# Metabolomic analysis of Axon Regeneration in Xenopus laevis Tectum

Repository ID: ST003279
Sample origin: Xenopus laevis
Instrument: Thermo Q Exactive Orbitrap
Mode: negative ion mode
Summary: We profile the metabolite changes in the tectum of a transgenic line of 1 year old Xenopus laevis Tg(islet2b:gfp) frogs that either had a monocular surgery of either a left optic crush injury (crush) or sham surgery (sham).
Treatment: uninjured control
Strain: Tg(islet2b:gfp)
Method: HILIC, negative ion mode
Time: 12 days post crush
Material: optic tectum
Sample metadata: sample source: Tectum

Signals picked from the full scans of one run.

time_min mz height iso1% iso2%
5.35 161.8493 4.6e4 - -
5.35 195.8150 4.4e4 - -
5.35 195.8158 4.4e4 - -
5.35 258.9163 4.2e4 - -
5.35 225.7959 3.6e4 - -
5.35 215.8684 3.6e4 - -
5.35 157.8625 3.5e4 - -
5.35 238.8583 3.5e4 - -
5.35 437.6881 3.5e4 - -
5.35 248.9609 3.4e4 - -
5.35 411.6539 3.2e4 - -
5.35 265.8514 3.2e4 - -
5.35 305.9639 3.0e4 - -
5.35 217.8600 2.9e4 - -
5.35 199.8098 2.7e4 - -
5.35 188.9328 2.6e4 - -
5.35 174.8645 2.6e4 - -
5.35 257.0533 2.5e4 - -
5.35 191.8548 2.5e4 - -
5.35 197.8139 2.4e4 - -
5.35 184.8862 2.4e4 - -
5.35 128.8772 2.4e4 - -
5.35 171.8705 2.3e4 - -
5.35 125.8720 2.3e4 - -
5.35 240.8555 2.2e4 - -
5.35 168.8750 2.2e4 - -
5.35 159.8594 2.0e4 - -
5.35 197.8163 2.0e4 - -
5.35 185.8653 2.0e4 - -
5.35 144.9766 1.8e4 - -
5.35 195.8177 1.8e4 - -
5.35 127.8691 1.7e4 - -
5.35 181.8387 1.7e4 - -
5.35 229.8842 1.6e4 - -
5.35 165.8435 1.4e4 - -
5.35 127.0004 1.3e4 - -
5.35 144.9227 1.3e4 - -
5.35 197.8823 1.3e4 - -
5.35 241.7580 1.2e4 - -
5.35 195.8837 1.1e4 - -
5.35 178.9038 1.1e4 - -
5.35 197.8215 1.1e4 - -
5.35 898.3383 1.1e4 - -
5.35 259.0502 1.0e4 - -
5.35 119.0340 9.8e3 - -
5.35 879.1753 9.6e3 - -
5.35 220.8142 9.1e3 - -
5.35 87.7214 8.8e3 - -
5.35 140.9119 7.7e3 - -
5.35 87.7191 6.4e3 - -
5.37 102.9557 8.2e4 - -
5.37 182.8962 5.0e4 - -
5.37 169.8734 2.4e4 - -
5.37 328.1283 1.6e4 - -
5.37 300.0971 1.4e4 - -
5.37 263.9578 9.3e3 - -
5.37 195.8028 8.1e3 - -
5.39 112.9824 1.0e4 - -
5.42 91.0116 2.4e4 - -
5.44 180.8991 2.1e5 - -
5.44 214.1347 1.5e5 14 -
5.44 125.8993 1.5e5 - -
5.44 223.8493 1.5e5 - -
5.44 200.1189 1.4e5 14 -
5.44 259.8165 1.3e5 - -
5.44 221.8004 1.2e5 - -
5.44 223.7986 1.2e5 - -
5.44 162.8347 1.1e5 - -
5.44 125.8981 1.1e5 - -
5.44 102.9557 1.0e5 - -
5.44 173.0844 8.8e4 - -
5.44 381.1606 8.1e4 - -
5.44 84.9500 7.8e4 - -
5.44 225.7956 7.4e4 - -
5.44 204.9437 7.1e4 - -
5.44 177.8442 6.6e4 - -
5.44 189.9311 6.5e4 - -
5.44 179.8413 6.5e4 - -
5.44 128.9586 6.5e4 - -
5.44 116.9275 6.3e4 - -
5.44 126.8800 6.2e4 - -
5.44 92.9268 6.2e4 - -
5.44 203.8440 6.1e4 - -
5.44 307.9612 5.9e4 - -
5.44 265.8513 5.8e4 - -
5.44 199.7993 5.6e4 - -
5.44 157.8718 5.6e4 - -
5.44 159.8444 5.3e4 - -
5.44 232.1091 5.3e4 - -
5.44 248.8871 4.9e4 - -
5.44 135.9700 4.9e4 - -
5.44 305.9635 4.9e4 - -
5.44 161.8491 4.5e4 - -
5.44 104.9527 4.2e4 - -
5.44 191.8546 4.1e4 - -
5.44 469.7129 4.0e4 - -
5.44 211.8307 3.9e4 - -
5.44 94.9239 3.8e4 - -
5.44 163.8462 3.7e4 - -
5.44 162.8334 3.7e4 - -
